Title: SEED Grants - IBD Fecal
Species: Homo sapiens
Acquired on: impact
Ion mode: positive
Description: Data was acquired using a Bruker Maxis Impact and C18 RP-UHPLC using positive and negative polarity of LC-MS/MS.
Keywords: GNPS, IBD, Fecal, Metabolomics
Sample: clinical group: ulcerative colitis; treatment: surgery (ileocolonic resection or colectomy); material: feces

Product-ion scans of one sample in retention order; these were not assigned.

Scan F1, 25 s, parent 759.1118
strong (>30%): 622.0294
medium (5-30%): 121.0639 138.0903 623.0335
weak (<5%): 122.0665 624.0378

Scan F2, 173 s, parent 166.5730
strong (>30%): 135.0461 136.0543 148.0551 161.0261 163.0657
medium (5-30%): 84.9602 109.0417 114.0316 116.0470 128.0470 132.0242 134.0465 134.0604 152.0497 155.0584 156.0622

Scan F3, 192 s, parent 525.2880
strong (>30%): 525.2878

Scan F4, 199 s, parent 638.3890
strong (>30%): 638.3889
medium (5-30%): 327.6827 602.0217
weak (<5%): 336.6841 582.0212 603.0251

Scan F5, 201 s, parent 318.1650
strong (>30%): 233.0656 251.0773 315.6567
medium (5-30%): 163.0259 207.0574 252.0871 278.1012 316.1591

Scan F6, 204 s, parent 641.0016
strong (>30%): 602.0252 638.3896 639.3935
medium (5-30%): 603.0303
weak (<5%): 327.6815 336.6926 337.1860 540.0056 582.0150 641.0009

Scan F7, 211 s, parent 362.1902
strong (>30%): 362.1917
medium (5-30%): 86.0575 150.0890 157.0986 174.0694 189.0426 251.0800 337.6762 346.1125 359.6860

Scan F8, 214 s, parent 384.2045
strong (>30%): 384.2049
medium (5-30%): 89.0595 189.0414 251.0818 381.6967

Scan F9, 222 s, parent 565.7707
strong (>30%): 457.2049 526.7563 535.7604 536.2628 565.7722
medium (5-30%): 121.0645 161.1332 457.7070 458.2107 490.3524 512.2441 512.7480 527.2570 527.7575 536.7631 537.2674 556.7664 557.2670
weak (<5%): 135.0753 145.0503 255.2117 454.7289 458.7048 460.7336 479.1310 513.2500 518.2460 528.2571

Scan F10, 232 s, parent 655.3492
strong (>30%): 652.3431 655.3495
medium (5-30%): 89.0579 481.2654 652.8403 653.3425

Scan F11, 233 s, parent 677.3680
strong (>30%): 677.3654
medium (5-30%): 89.0575 674.3527 674.8611 675.3600 675.8662
weak (<5%): 120.0795 481.2738

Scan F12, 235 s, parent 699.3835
strong (>30%): 699.3759
medium (5-30%): 133.0845 437.2341 622.0316 696.3693 696.8716 697.3749
weak (<5%): 87.0450 89.0614 644.0123

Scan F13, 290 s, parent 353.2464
strong (>30%): 143.0840 145.1006 157.0997 169.0991 171.1156 183.1161 185.1314 196.1225 197.1306 199.1480 209.1308 225.1623 227.1415 235.1466 245.1527 253.1566 271.1683 285.1836 297.1838 317.2256 335.2365 353.2479
medium (5-30%): 155.0833 170.1075 210.1375 223.1476 261.1626 311.1996

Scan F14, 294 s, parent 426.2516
strong (>30%): 335.2367 353.2468
medium (5-30%): 107.0826 143.0818 193.1175 209.1319 213.1619 271.1743 297.1883 307.2398 308.2473 317.2215 354.2519 371.2570 372.2570 409.2135

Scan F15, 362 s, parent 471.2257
strong (>30%): 279.0346 397.3092 423.0805 431.2513
medium (5-30%): 432.2458 449.2619

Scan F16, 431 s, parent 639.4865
strong (>30%): 339.2201 357.2312 375.2404
medium (5-30%): 321.2103 340.2250 358.2316 376.2432 639.4893
weak (<5%): 337.2017 359.2371

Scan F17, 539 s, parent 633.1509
strong (>30%): 633.1480
weak (<5%): 223.0581 299.0587 357.0634

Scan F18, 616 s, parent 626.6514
strong (>30%): 623.0306 624.0337
medium (5-30%): 393.9706 477.9944 478.9948 541.0070 542.0090 622.0345 625.0337
weak (<5%): 190.9003 245.9364 351.9606 394.9727 413.9807 414.9820 416.9555 456.9872 475.9949 479.9904 539.9977 559.0214 560.0219

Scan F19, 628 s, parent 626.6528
strong (>30%): 623.0318 624.0331
medium (5-30%): 478.9926 541.0066 559.0217 625.0340
weak (<5%): 190.9019 331.9539 413.9747 415.9814 416.9725 456.9870 457.9801 475.9901 476.9951 477.9942 540.0009 542.0117 560.0241 622.0291

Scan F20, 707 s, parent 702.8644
strong (>30%): 158.9621 226.9504
medium (5-30%): 156.9849 227.9546 292.9607 294.9388 362.9232 430.9128

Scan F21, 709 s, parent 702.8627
strong (>30%): 158.9615 226.9499
medium (5-30%): 90.9760 156.9860 294.9360 362.9283
weak (<5%): 292.9576

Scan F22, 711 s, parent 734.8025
strong (>30%): 158.9621 226.9510
medium (5-30%): 90.9759 227.9505 294.9374 362.9237
